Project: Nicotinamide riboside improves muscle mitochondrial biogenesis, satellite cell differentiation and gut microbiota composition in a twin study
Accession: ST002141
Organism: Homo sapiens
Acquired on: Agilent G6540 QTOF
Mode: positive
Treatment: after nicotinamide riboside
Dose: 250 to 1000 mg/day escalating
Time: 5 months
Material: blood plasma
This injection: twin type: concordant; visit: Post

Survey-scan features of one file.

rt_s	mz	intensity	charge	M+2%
52	239.082	4.4e2	-	-
53	138.091	1.4e3	-	-
53	444.367	1.2e3	-	-
53	453.398	8.8e2	-	-
53	243.134	8.8e2	-	-
53	1358.829	6.8e2	1	81
53	90.935	5.0e2	-	-
53	167.155	3.7e2	-	-
53	212.144	1.5e3	-	-
53	242.223	7.9e2	-	-
53	378.325	7.5e2	-	-
53	111.092	6.7e2	-	-
53	182.153	5.8e2	-	-
53	131.162	4.8e2	-	-
53	325.202	4.5e2	-	-
54	775.577	1.7e3	-	-
54	132.102	1.5e3	-	-
54	96.044	1.2e3	-	-
54	248.113	1.0e3	-	-
54	282.280	9.3e2	-	-
54	299.140	8.1e2	-	-
54	200.165	6.0e2	-	-
54	364.140	6.0e2	-	-
54	142.096	5.2e2	-	-
54	133.075	4.4e2	-	-
54	672.523	3.9e2	-	-
54	174.128	3.8e2	-	-
54	440.339	1.4e3	-	-
54	336.217	1.2e3	-	-
54	755.361	7.3e2	1	-
54	195.185	7.0e2	-	-
54	262.253	6.0e2	-	-
54	229.197	5.1e2	-	-
54	199.181	4.6e2	-	-
55	129.102	1.9e3	-	-
55	805.621	1.3e3	-	-
55	833.650	1.1e3	-	-
55	285.298	1.1e3	-	-
55	448.305	7.9e2	-	-
55	738.353	7.4e2	-	-
55	803.606	6.9e2	1	-
55	356.241	6.8e2	-	-
55	422.349	6.4e2	-	-
55	825.682	6.1e2	1	108
55	171.149	6.0e2	-	-
55	137.115	5.4e2	-	-
55	166.087	4.7e2	-	-
56	184.069	1.8e3	-	-
56	226.159	1.5e3	-	-
56	336.320	1.4e3	-	-
56	371.328	1.1e3	-	-
56	114.055	9.8e2	-	-
56	835.660	6.6e2	1	-
56	557.444	5.9e2	-	-
56	334.307	4.3e2	-	-
56	406.204	4.1e2	-	-
56	237.136	3.9e2	-	-
56	229.144	8.4e2	-	-
56	301.119	7.9e2	-	-
56	145.098	7.4e2	-	-
56	466.250	6.8e2	2	-
56	213.122	6.7e2	-	-
57	771.635	1.7e3	-	-
57	781.621	1.5e3	-	-
57	815.690	1.5e3	-	-
57	226.180	1.3e3	-	-
57	311.314	1.2e3	-	-
57	779.604	9.4e2	-	-
57	428.338	9.1e2	-	-
57	156.112	9.0e2	-	-
57	565.567	7.3e2	-	-
57	381.340	6.0e2	-	-
57	538.537	5.9e2	-	-
57	170.154	5.7e2	-	-
57	453.346	5.6e2	-	-
57	289.294	5.6e2	-	-
57	462.321	5.2e2	-	-
57	659.511	4.8e2	-	-
57	688.520	4.2e2	-	-
57	132.048	9.1e2	-	-
57	451.164	8.6e2	-	-
57	227.154	7.9e2	-	-
57	59.060	6.4e2	-	-
57	773.649	5.8e2	-	-
57	814.627	5.6e2	-	-
57	490.229	5.2e2	-	-
57	364.306	4.7e2	-	-
58	145.985	6.8e2	-	-
58	796.615	6.5e2	-	-
58	710.206	5.4e2	-	-
58	242.221	5.2e2	-	-
58	123.057	4.6e2	-	-
58	290.286	4.0e2	-	-
58	354.338	4.0e2	-	-
59	199.108	2.0e3	-	-
59	274.184	2.0e3	-	-
59	330.227	2.0e3	-	-
59	342.185	1.9e3	-	-
59	384.347	1.5e3	-	-
59	537.535	1.3e3	-	-
59	678.562	1.1e3	-	-
59	707.599	9.4e2	-	-
59	172.098	5.7e2	-	-
59	243.207	5.5e2	-	-
59	770.590	5.3e2	-	-
59	241.094	2.0e3	-	-
59	244.191	1.7e3	-	-
59	105.954	1.5e3	-	-
59	743.604	1.4e3	-	-
59	753.589	1.1e3	1	-
59	337.142	8.8e2	-	-
59	745.615	8.6e2	-	-
59	346.133	5.8e2	-	-
59	224.132	5.4e2	-	-
59	440.384	5.1e2	-	-
60	410.291	1.6e3	-	-
60	751.571	1.2e3	1	-
60	308.184	8.5e2	-	-
60	513.417	8.4e2	-	-
60	391.284	7.5e2	-	-
60	193.143	6.7e2	-	-
60	790.590	6.3e2	-	-
60	257.225	6.2e2	-	-
60	123.098	5.5e2	-	-
60	737.558	5.3e2	-	-
60	739.568	4.4e2	-	-
60	338.143	4.3e2	-	-
60	547.396	4.3e2	-	-
60	115.093	4.1e2	-	-
60	195.077	1.3e3	-	-
60	340.354	8.8e2	-	-
60	100.112	7.8e2	-	-
60	109.076	6.8e2	-	-
60	372.343	5.9e2	-	-
60	713.559	5.3e2	-	-
60	714.559	5.0e2	-	-
60	585.475	4.8e2	-	-
60	157.170	4.3e2	-	-
61	144.138	1.8e3	-	-
61	723.541	1.7e3	-	-
61	199.129	1.0e3	-	-
61	793.464	6.1e2	-	-
61	828.437	5.4e2	-	-
61	374.292	4.2e2	-	-
62	274.201	2.0e3	-	-
62	275.205	7.2e2	-	-
62	792.459	6.2e2	-	-
62	1432.152	5.8e2	1	-
62	802.492	5.0e2	1	-
62	173.164	7.4e2	-	-
62	124.999	6.6e2	-	-
62	1461.133	6.1e2	1	66
62	420.222	3.8e2	-	-
63	779.538	1.1e3	-	-
63	178.159	4.3e2	-	-
63	803.664	3.8e2	-	-
64	739.515	1.3e3	1	-
64	1402.110	7.7e2	1	-
64	105.033	4.9e2	-	-
64	1393.128	3.9e2	-	-
64	687.544	2.1e3	1	-
64	418.207	1.5e3	-	-
64	1378.107	1.1e3	1	35
64	356.191	1.1e3	-	-
64	724.543	7.6e2	-	-
64	394.209	6.2e2	-	-
64	708.497	4.9e2	-	-
64	273.218	4.8e2	-	-
64	428.382	3.8e2	-	-
64	280.237	3.8e2	-	-
65	713.499	9.4e2	1	-
65	1376.096	7.5e2	1	-
65	141.102	4.3e2	-	-
65	671.512	4.2e2	-	-
65	382.260	9.2e2	-	-
65	573.850	5.0e2	-	-
65	113.107	5.0e2	-	-
65	381.342	4.9e2	-	-
65	472.373	4.6e2	-	-
65	153.138	4.2e2	-	-
65	133.078	4.0e2	-	-
66	614.483	1.8e3	-	-
66	697.526	1.3e3	1	-
66	415.304	1.1e3	-	-
66	695.511	8.8e2	-	-
66	707.492	7.5e2	-	-
66	746.564	4.5e2	-	-
67	494.360	1.6e3	1	-
67	370.250	8.7e2	-	-
67	391.342	7.0e2	-	-
67	672.525	6.0e2	-	-
67	377.188	5.8e2	-	-
67	64.016	5.7e2	-	-
67	800.405	5.2e2	-	-
67	111.091	5.0e2	-	-
67	300.204	4.7e2	-	-
67	114.091	1.1e3	-	-
67	472.302	6.0e2	-	-
67	309.300	5.5e2	-	-
67	210.161	5.4e2	-	-
67	372.275	4.6e2	-	-
67	629.502	4.2e2	-	-
68	450.321	2.0e3	1	-
68	164.104	1.4e3	-	-
68	330.228	1.2e3	-	-
68	659.515	8.4e2	-	-
68	181.134	6.9e2	-	-
68	155.118	5.9e2	-	-
68	128.107	4.9e2	-	-
68	744.545	4.1e2	-	-
68	276.199	7.1e2	-	-
68	351.329	5.7e2	-	-
68	280.239	4.6e2	-	-
68	281.222	4.4e2	-	-
68	484.383	4.2e2	-	-
68	197.130	4.0e2	-	-
69	239.149	9.0e2	-	-
69	195.186	6.5e2	-	-
69	601.469	4.3e2	-	-
69	365.349	4.0e2	-	-
69	251.153	3.7e2	-	-
70	174.149	9.3e2	-	-
70	626.301	8.4e2	-	-
70	363.312	7.6e2	-	-
70	513.422	7.0e2	-	-
70	203.064	6.9e2	-	-
70	229.199	6.1e2	-	-
70	573.850	5.1e2	-	-
70	145.076	4.8e2	-	-
70	340.349	4.7e2	-	-
70	123.055	4.4e2	-	-
70	498.402	4.3e2	-	-
70	100.076	1.1e3	-	-
70	572.372	6.6e2	-	-
70	297.251	6.0e2	-	-
70	74.096	5.6e2	-	-
70	732.547	5.0e2	-	-
70	208.169	4.9e2	-	-
70	242.224	3.8e2	-	-
71	302.197	1.9e3	-	-
71	244.191	1.5e3	-	-
71	425.366	1.1e3	-	-
71	346.259	1.1e3	-	-
71	116.107	8.4e2	-	-
71	365.343	6.8e2	-	-
71	381.340	6.7e2	-	-
71	328.211	6.3e2	-	-
71	206.191	4.5e2	-	-
71	608.464	1.1e3	-	-
71	398.374	7.5e2	-	-
71	590.322	6.3e2	-	-
71	356.242	6.1e2	-	-
71	122.081	5.7e2	-	-
71	408.333	4.7e2	-	-
71	513.817	4.5e2	-	-
71	585.480	4.3e2	-	-
72	619.481	1.7e3	1	-
72	676.282	1.5e3	1	-
72	606.450	7.7e2	1	-
72	226.180	7.7e2	-	-
72	195.148	6.3e2	-	-
72	100.112	6.1e2	-	-
72	617.464	5.7e2	-	-
72	366.373	5.3e2	-	-
72	159.157	4.5e2	-	-
72	372.271	4.2e2	-	-
72	136.051	3.7e2	-	-
73	206.113	1.6e3	-	-
73	402.286	1.2e3	-	-
73	538.386	7.6e2	-	-
73	257.223	6.2e2	-	-
73	59.060	6.0e2	-	-
73	300.202	5.2e2	-	-
73	665.456	4.3e2	-	-
73	306.277	4.3e2	-	-
73	567.327	3.9e2	-	-
73	230.174	3.8e2	-	-
73	562.326	1.9e3	1	-
73	1069.713	9.7e2	-	-
73	613.256	8.7e2	1	49
73	428.384	5.8e2	-	-
73	234.223	5.6e2	-	-
73	243.206	5.0e2	-	-
73	142.098	4.3e2	-	-
73	325.201	3.8e2	-	-
74	1003.708	1.5e3	1	-
74	580.435	1.5e3	-	-
74	1067.703	1.5e3	-	-
74	227.174	1.4e3	-	-
74	732.345	5.8e2	1	-
74	346.131	5.4e2	-	-
74	203.064	4.8e2	-	-
74	623.285	4.4e2	-	-
74	213.143	4.3e2	-	-
74	112.040	4.0e2	-	-
74	568.295	3.9e2	-	-
75	560.311	1.6e3	-	-
75	276.196	1.2e3	-	-
75	105.954	1.2e3	-	-
75	1001.693	1.2e3	1	-
75	580.430	1.1e3	-	-
75	504.344	8.9e2	-	-
75	565.567	6.7e2	-	-
75	532.438	4.1e2	-	-
75	502.327	9.8e2	-	-
75	721.585	6.5e2	-	-
75	440.384	5.8e2	-	-
75	621.273	5.5e2	-	-
75	515.412	5.4e2	-	-
75	601.463	4.5e2	-	-
75	612.250	4.3e2	-	-
75	309.297	4.2e2	-	-
75	208.133	4.1e2	-	-
76	719.569	1.1e3	1	-
76	578.416	1.1e3	1	-
76	319.283	8.2e2	-	-
76	242.220	5.7e2	-	-
76	156.113	5.5e2	-	-
76	785.652	5.5e2	-	-
76	131.162	4.0e2	-	-
76	717.553	1.2e3	1	-
76	609.230	1.2e3	-	-
76	598.384	6.1e2	-	-
76	169.135	4.0e2	-	-
77	558.295	2.1e3	1	-
77	508.340	1.9e3	-	-
77	145.985	8.3e2	-	-
77	541.453	8.1e2	-	-
77	322.283	7.0e2	-	-
77	316.321	6.6e2	-	-
77	410.346	4.1e2	-	-
77	185.164	3.9e2	-	-
78	566.453	1.5e3	1	-
78	590.453	1.3e3	-	-
78	537.536	1.2e3	-	-
78	336.316	1.1e3	-	-
78	185.077	1.0e3	-	-
78	1037.649	9.4e2	-	-
78	152.071	7.8e2	-	-
78	1253.897	6.0e2	1	-
78	90.935	4.9e2	-	-
78	256.176	4.9e2	-	-
78	128.082	1.5e3	-	-
78	585.227	1.1e3	-	-
78	428.337	1.0e3	-	-
78	586.236	7.0e2	-	-
78	243.134	5.3e2	-	-
78	587.228	5.2e2	-	-
79	1013.654	2.1e3	1	-
79	384.348	1.6e3	-	-
79	199.128	7.5e2	-	-
79	689.544	4.1e2	-	-
79	470.392	3.8e2	-	-
79	590.323	2.0e3	1	-
79	606.295	9.8e2	-	-
79	989.656	9.2e2	-	-
79	1135.673	9.0e2	-	-
79	595.257	8.4e2	-	-
79	167.092	7.1e2	-	-
79	349.294	5.3e2	-	-
79	1062.661	5.1e2	-	-
80	1111.671	1.8e3	-	-
80	1088.671	1.4e3	-	-
80	1113.683	1.0e3	-	-
80	582.295	7.9e2	-	-
80	590.377	6.6e2	-	-
80	365.346	5.6e2	-	-
81	623.288	5.1e2	-	-
81	136.048	1.7e3	-	-
81	290.049	1.2e3	-	-
82	562.326	1.8e3	1	-
82	506.357	1.3e3	-	-
82	139.050	1.0e3	-	-
82	1591.067	1.0e3	1	75
82	1100.647	4.3e2	-	-
82	208.171	3.8e2	-	-
82	1569.082	2.0e3	1	65
82	506.361	1.6e3	1	-
82	152.022	1.1e3	-	-
82	1589.049	9.7e2	1	-
82	72.044	8.5e2	-	-
83	439.382	1.7e3	-	-
83	1567.065	1.4e3	1	-
83	541.447	6.8e2	-	-
83	1083.671	5.3e2	-	-
83	582.425	5.2e2	-	-
83	1588.040	5.1e2	-	-
83	177.985	5.0e2	-	-
84	504.343	2.0e3	1	-
84	560.310	1.8e3	1	-
84	396.162	1.6e3	-	-
84	672.292	1.4e3	1	-
84	1565.048	1.2e3	1	-
84	621.271	5.9e2	-	-
84	175.988	5.7e2	-	-
84	513.415	5.6e2	-	-
84	777.519	4.5e2	-	-
84	585.267	1.9e3	-	-
84	330.227	1.0e3	-	-
84	1585.012	8.3e2	-	-
